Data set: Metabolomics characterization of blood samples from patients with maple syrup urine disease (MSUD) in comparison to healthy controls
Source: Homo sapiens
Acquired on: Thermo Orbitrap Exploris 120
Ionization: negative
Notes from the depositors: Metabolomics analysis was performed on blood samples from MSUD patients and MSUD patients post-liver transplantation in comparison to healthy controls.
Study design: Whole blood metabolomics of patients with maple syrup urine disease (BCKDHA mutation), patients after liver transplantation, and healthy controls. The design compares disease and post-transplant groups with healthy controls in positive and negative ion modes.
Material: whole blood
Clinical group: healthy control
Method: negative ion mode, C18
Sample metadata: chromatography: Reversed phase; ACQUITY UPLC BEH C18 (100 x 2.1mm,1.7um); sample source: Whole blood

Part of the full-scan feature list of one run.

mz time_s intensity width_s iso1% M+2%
235.9660 47 6.1e4 15 - -
80.9168 47 7.3e5 2 - -
147.9588 47 1.9e5 2 - -
130.9649 48 7.7e4 14 - -
221.9580 48 7.1e5 11 - -
121.0302 48 5.8e4 1 - -
127.0013 48 2.1e5 4 - -
80.9168 48 7.5e5 5 - -
78.9189 48 6.9e5 4 - -
134.8948 49 6.9e5 2 - -
66.0098 50 1.8e5 6 - -
121.0302 51 5.0e4 1 - -
174.9550 51 2.1e5 2 - -
89.0244 52 3.5e5 4 - -
235.9815 52 5.3e4 13 - -
78.9189 52 6.8e5 1 - -
180.0666 52 1.2e5 2 - -
120.0316 52 3.2e5 2 - -
117.9287 52 4.0e5 4 - -
201.0255 54 6.3e5 5 - -
120.0317 54 2.9e5 3 - -
159.9392 54 3.3e5 2 - -
174.9550 54 2.3e5 1 - -
147.9588 55 1.9e5 2 - -
80.9168 55 7.0e5 1 - -
174.9547 55 2.7e5 5 - -
100.9336 55 3.1e5 7 - -
176.9501 55 1.1e5 12 - -
180.0666 56 6.0e5 4 11 -
156.9909 56 1.8e5 7 - -
80.9168 56 7.3e5 3 - -
78.9189 56 6.8e5 5 - -
66.0098 56 1.8e5 8 - -
135.0312 56 6.4e4 3 - -
160.9391 57 4.8e4 4 - -
159.9392 57 3.5e5 3 - -
118.9262 57 8.5e4 1 - -
201.0255 58 4.4e5 1 - -
147.9588 58 1.8e5 2 - -
145.9665 58 5.2e4 4 - -
130.0874 59 5.4e5 8 - -
160.0377 59 1.9e5 39 - -
80.9168 59 7.2e5 2 - -
78.9189 59 7.1e5 2 - -
89.0244 59 3.7e5 7 - -
117.9287 59 3.7e5 3 - -
127.0013 59 2.2e5 24 - -
187.0098 59 1.2e5 2 - -
235.9663 59 6.3e4 12 - -
201.0255 60 4.0e5 15 - -
159.9392 60 3.1e5 2 - -
147.9588 60 1.8e5 2 - -
144.9235 60 9.5e4 21 - -
121.0295 60 5.9e4 5 - -
78.9189 60 6.8e5 1 - -
89.0244 60 3.6e5 6 - -
235.9814 60 5.1e4 1 - -
89.0244 61 3.0e5 2 - -
159.9392 61 2.9e5 1 - -
78.9189 61 7.0e5 3 - -
117.9287 61 4.0e5 5 - -
100.9336 61 2.6e5 1 - -
237.9779 61 9.0e4 61 - -
80.9168 62 7.3e5 3 - -
235.9813 62 5.2e4 6 - -
145.9656 62 4.7e4 2 - -
89.0244 62 3.1e5 1 - -
156.9909 64 1.4e5 1 - -
78.9189 64 7.0e5 1 - -
174.9547 64 3.0e5 10 - -
120.0316 64 3.2e5 6 - -
93.0208 65 1.8e5 2 - -
121.0300 65 4.8e4 3 - -
158.9391 65 7.0e5 6 - -
159.9392 65 2.8e5 1 - -
235.9663 65 6.6e4 6 - -
120.0316 65 3.0e5 4 - -
134.8948 65 2.5e5 2 - -
166.9937 65 1.5e5 8 - -
176.9501 65 1.2e5 9 - -
371.9203 66 7.4e4 40 - -
217.0031 66 3.6e5 11 - -
159.9392 66 2.6e5 2 - -
117.9287 67 3.6e5 3 - -
162.8934 67 5.0e4 52 - -
78.9189 67 6.9e5 4 - -
176.9703 67 1.4e5 25 - -
119.0237 67 4.5e4 77 - -
78.9189 68 6.8e5 1 - -
174.9547 68 2.8e5 4 - -
147.9588 68 2.0e5 5 - -
66.0098 68 1.7e5 6 - -
89.0244 69 3.3e5 3 - -
78.9189 70 7.0e5 4 - -
120.0316 70 2.8e5 2 - -
80.9168 70 7.2e5 3 - -
158.9392 70 6.8e5 3 - -
117.9287 70 3.5e5 5 - -
134.8947 70 2.5e5 5 - -
235.9815 70 6.1e4 12 - -
89.0244 70 3.6e5 2 - -
159.9392 70 2.8e5 4 - -
368.9272 71 5.0e4 53 - -
174.9547 72 2.8e5 4 - -
237.9714 72 9.0e4 61 - -
160.9355 72 7.5e5 1 - -
80.9168 72 7.3e5 3 - -
159.9392 72 2.7e5 2 - -
202.9874 72 9.1e4 22 8 -
93.0207 73 2.1e5 1 - -
66.0098 73 1.6e5 2 - -
217.0031 73 3.7e5 6 - -
117.9289 73 3.1e5 2 - -
120.0316 74 3.1e5 4 - -
147.9588 74 1.8e5 2 - -
166.9937 74 1.3e5 2 - -
235.9660 74 7.0e4 6 - -
121.0302 74 4.6e4 2 - -
80.9168 74 7.2e5 2 - -
159.9392 74 2.5e5 3 - -
144.9235 74 8.8e4 9 - -
160.9355 75 7.5e5 1 - -
78.9189 75 6.9e5 3 - -
134.8947 75 2.1e5 3 - -
147.9588 75 1.9e5 1 - -
207.9424 75 5.6e4 47 - -
89.0244 76 3.3e5 4 - -
160.9355 76 7.3e5 1 - -
66.0098 76 1.7e5 2 - -
89.0244 77 3.2e5 1 - -
145.9652 77 4.8e4 3 - -
120.0316 77 3.1e5 3 - -
409.8292 77 5.4e4 39 - -
233.8671 77 1.2e5 53 - -
235.9673 78 6.4e4 4 - -
234.9697 78 4.8e4 3 - -
217.0031 78 4.2e5 5 - -
118.9269 78 8.3e4 2 - -
174.9547 78 2.9e5 11 - -
117.9287 78 3.3e5 2 - -
134.8947 78 2.0e5 5 - -
147.9588 79 1.9e5 4 - -
176.9703 79 1.4e5 11 - -
78.9189 79 7.4e5 4 - -
89.0244 79 3.5e5 2 - -
127.0013 79 1.9e5 5 - -
410.9379 79 8.8e4 53 - -
235.9658 79 6.4e4 6 - -
234.9684 79 4.5e4 8 - -
118.9269 80 1.0e5 1 - -
312.8229 80 6.2e4 49 - -
166.9937 80 1.5e5 14 - -
89.0244 80 3.2e5 2 - -
127.0013 80 1.8e5 2 - -
160.9355 80 7.4e5 1 - -
147.9588 80 1.7e5 1 - -
178.9715 80 6.0e4 56 - -
118.9269 81 9.1e4 10 - -
114.9341 81 1.5e5 2 - -
217.0031 81 4.1e5 5 - -
134.8947 81 1.8e5 4 - -
145.9652 81 7.1e4 2 - -
369.9250 82 1.6e5 54 - -
117.9287 82 3.5e5 6 - -
412.9331 82 1.1e5 54 - -
160.9355 82 7.5e5 2 - -
114.9341 82 1.5e5 9 - -
80.9168 82 6.9e5 1 - -
147.9588 82 1.9e5 2 - -
176.9501 83 1.2e5 18 - -
235.9673 83 5.9e4 8 - -
100.9338 83 2.1e5 3 - -
80.9168 84 7.3e5 4 - -
89.0244 84 3.4e5 4 - -
134.8947 84 1.7e5 2 - -
159.9392 84 3.2e5 4 - -
235.9777 84 3.2e5 59 - -
370.9228 84 2.0e5 54 - -
121.0295 84 5.8e4 3 - -
75.0088 84 1.0e5 17 - -
147.9588 85 1.6e5 2 - -
89.0244 85 3.3e5 2 - -
235.9816 86 6.0e4 18 - -
410.8269 86 4.9e4 36 - -
159.9392 86 5.3e5 2 - -
237.9746 87 1.3e5 59 - -
232.8694 87 7.7e4 55 - -
234.9686 87 4.5e4 8 - -
161.9356 87 3.2e5 3 - -
127.0013 87 1.9e5 6 - -
220.9602 88 3.4e5 60 7 -
162.9312 88 1.5e5 7 - -
147.9588 89 2.0e5 5 - -
160.0377 89 1.7e5 2 9 -
176.9703 90 1.4e5 5 - -
89.0244 90 3.4e5 3 - -
127.0013 90 2.0e5 2 - -
413.9307 90 6.4e4 42 - -
222.9611 90 5.5e4 56 - -
80.9168 90 7.5e5 10 - -
142.9249 90 2.7e5 3 - -
114.9341 90 1.4e5 25 - -
118.9269 90 7.4e4 6 - -
411.9356 91 1.8e5 53 - -
160.0377 91 1.7e5 2 - -
238.9688 91 3.1e5 65 - -
176.9500 91 1.2e5 18 - -
175.9526 91 5.2e4 8 - -
160.9309 91 4.9e4 3 - -
89.0244 91 3.3e5 4 - -
163.9526 91 6.5e4 46 - -
398.9174 91 5.8e4 25 - -
178.9658 91 5.7e4 58 - -
99.9257 91 4.5e4 36 - -
204.9425 91 6.5e5 2 - -
100.9336 91 3.6e5 5 - -
222.9556 91 1.5e5 58 - -
176.9703 91 1.4e5 9 - -
356.9072 91 9.4e4 42 - -
147.9589 92 1.9e5 3 - -
207.9424 92 6.6e4 9 - -
142.9251 92 3.8e5 2 - -
174.9547 92 3.0e5 13 - -
191.9838 92 1.1e5 39 - -
121.0304 92 6.0e4 1 - -
162.9314 92 2.0e5 16 - -
201.0255 92 1.8e5 10 - -
397.9199 92 8.3e4 35 - -
202.9874 93 1.3e5 19 - -
130.9649 93 8.7e4 46 - -
147.0451 93 4.3e4 2 - -
142.9249 93 4.5e5 2 - -
127.0013 93 2.4e5 4 - -
166.9937 93 1.7e5 6 - -
396.9222 93 4.5e4 9 - -
147.9588 94 1.8e5 1 - -
105.0172 94 1.1e5 2 - -
173.9866 94 1.1e5 2 - -
355.9094 94 7.7e4 43 - -
217.0030 94 5.8e5 13 - -
137.0356 94 8.6e4 1 - -
120.0316 94 3.3e5 19 - -
373.2093 94 1.5e5 2 21 -
267.0735 94 5.6e4 1 - -
162.9397 94 1.7e5 6 - -
235.9674 94 4.7e4 3 - -
138.0561 95 2.1e5 2 - -
147.9588 95 1.8e5 1 - -
281.9712 95 4.7e4 1 - -
159.9422 95 4.5e4 6 - -
152.0717 95 4.4e4 1 - -
147.0450 95 1.0e5 1 - -
257.0785 95 4.5e4 3 - -
227.9971 95 4.4e4 1 - -
124.0404 95 4.5e4 4 - -
78.9189 95 7.1e5 11 - -
174.9511 95 4.0e5 2 - -
165.0418 95 2.8e5 2 - -
190.0543 95 2.1e5 2 6 -
131.0714 95 7.5e4 3 - -
127.0013 96 2.8e5 4 - -
162.9397 96 1.7e5 5 - -
236.9798 96 5.2e4 4 - -
101.9337 96 2.7e5 3 - -
187.0976 96 2.5e5 2 12 -
143.0713 96 4.8e4 7 - -
516.9934 96 4.7e4 2 - -
188.0023 96 2.4e5 1 - -
143.9157 96 8.0e4 4 - -
239.9127 96 7.9e4 5 - -
207.0774 96 4.4e4 2 - -
147.0452 97 5.0e5 2 9 -
341.0315 97 3.5e5 2 11 -
340.0336 97 2.1e5 2 9 37
327.0160 97 1.2e5 2 - -
246.0748 97 9.6e4 2 - -
446.0893 97 7.9e4 1 - -
311.9815 97 5.4e4 86 - -
326.0181 97 5.3e4 2 - -
426.1899 97 5.3e4 1 - -
445.0917 97 5.1e4 1 - -
165.0689 97 4.6e4 1 - -
235.0976 97 4.3e5 2 17 -
238.9128 97 3.3e5 10 - -
335.0230 97 1.1e5 1 - -
617.7373 97 1.1e5 1 42 -
73.0295 97 1.1e5 2 - -
206.9968 97 6.1e4 2 - -
247.1187 97 5.7e4 2 - -
204.9812 97 6.4e5 2 7 5
208.0615 97 4.3e5 2 12 -
201.1132 97 1.7e5 3 11 -
237.9164 97 8.1e4 9 - -
159.9425 97 6.0e4 5 - -
186.1135 97 4.8e4 2 - -
342.1017 97 4.7e4 1 - -
423.0346 97 4.3e4 2 - -
89.0244 97 4.1e5 2 - -
459.0502 97 2.0e5 1 - -
211.0836 97 1.8e5 2 - -
215.0925 97 6.2e4 4 - -
182.0458 98 1.7e5 2 - -
199.0070 98 1.2e5 2 - -
118.9268 98 6.2e4 2 - -
245.1395 98 5.6e4 2 - -
204.1240 98 4.8e4 3 - -
423.1522 98 4.6e4 2 - -
174.9511 98 5.4e5 2 - -
277.9762 98 4.6e5 2 7 -
171.1026 98 2.0e5 1 - -
233.0125 98 8.7e4 2 - -
134.0611 98 8.1e4 3 - -
294.9896 98 5.0e4 1 - -
80.9168 98 7.5e5 4 - -
305.0177 98 6.9e4 2 - -
172.9914 98 5.2e5 1 - -
391.1511 98 2.0e5 1 21 -
363.0290 98 1.5e5 2 - -
344.1826 98 8.4e4 2 - -
306.0157 98 7.0e4 3 - -
203.9972 98 6.8e4 2 - -
211.0587 98 6.3e4 2 - -
164.0355 98 5.2e4 2 - -
200.8589 99 5.3e5 3 - -
263.1037 99 5.0e5 2 16 -
380.0422 99 2.0e5 2 15 -
379.0446 99 1.4e5 2 - -
165.0557 99 1.3e5 3 - -
210.0772 99 8.3e4 2 - -
204.0797 99 5.9e4 2 - -
199.0976 99 5.8e4 5 - -
407.1727 99 5.7e4 1 - -
366.0266 99 5.1e4 3 - -
763.3688 99 4.8e4 1 47 -
229.1082 99 4.7e4 4 - -
381.0395 99 4.5e4 3 - -
190.9821 99 2.5e5 2 - -
131.9443 99 2.4e5 5 - -
228.9810 99 1.1e5 3 - -
285.0857 99 9.0e4 3 27 -
167.0349 99 7.9e4 2 - -
227.1401 99 6.3e4 3 - -
206.0822 99 5.4e4 3 - -
273.1344 99 5.1e4 2 - -
118.9268 99 5.0e4 2 - -
524.1111 99 4.7e4 1 - -
217.1081 99 4.7e4 10 - -
189.9897 99 4.3e5 2 17 -
229.1558 99 1.3e5 2 - -
151.0401 99 8.0e4 2 - -
413.1453 99 6.2e4 2 - -
109.0295 99 5.7e4 2 - -
655.3606 99 5.5e4 2 73 -
117.0207 99 4.8e4 28 - -
180.0545 99 4.6e4 2 - -
98.9391 99 1.5e5 6 - -
261.1344 99 9.1e4 2 - -
204.0666 99 8.0e4 2 - -
145.9650 99 6.8e4 3 - -
174.0561 99 5.8e4 3 - -
596.7850 99 4.8e4 1 - -
215.1288 100 2.9e5 2 12 -
137.0244 100 1.3e5 3 17 -
160.9315 100 9.0e4 8 - -
389.1356 100 6.9e4 2 - -
159.9426 100 5.2e4 5 - -
384.1218 100 4.8e4 4 - -
162.0197 100 6.5e4 2 - -
238.0721 100 3.7e5 2 16 -
142.0662 100 2.8e5 2 - -
363.0158 100 7.4e4 2 - -
245.1296 101 4.1e5 2 18 -
166.0510 101 1.8e5 3 - -
183.1027 101 1.6e5 6 - -
240.9813 101 7.0e4 2 - -
362.0180 101 6.9e4 2 - -
422.0891 101 6.4e4 2 - -
181.0870 101 4.4e4 9 - -
421.0915 101 4.4e4 2 - -
142.9249 101 7.3e5 2 - -
212.0023 101 6.7e5 2 10 3
127.0013 101 2.7e5 3 - -
115.9207 101 2.4e5 6 - -
162.9397 101 1.8e5 1 - -
240.0878 101 5.1e4 3 - -
218.9968 101 3.0e5 2 11 -
157.9447 101 1.9e5 26 - -
285.1821 101 5.8e4 4 - -
329.1145 101 4.4e4 2 - -
153.0194 102 6.6e5 1 12 -
145.0870 102 5.4e5 2 9 -
162.9339 102 4.0e5 25 6 -
168.9893 102 3.5e5 1 - -
462.1917 102 2.5e5 2 24 -
202.9478 102 1.0e5 5 - -
206.9380 102 4.7e4 6 - -
243.1714 102 1.3e5 2 - -
495.2238 102 6.3e4 2 - -
178.0510 102 7.5e5 2 - -
134.0611 102 1.3e5 2 - -
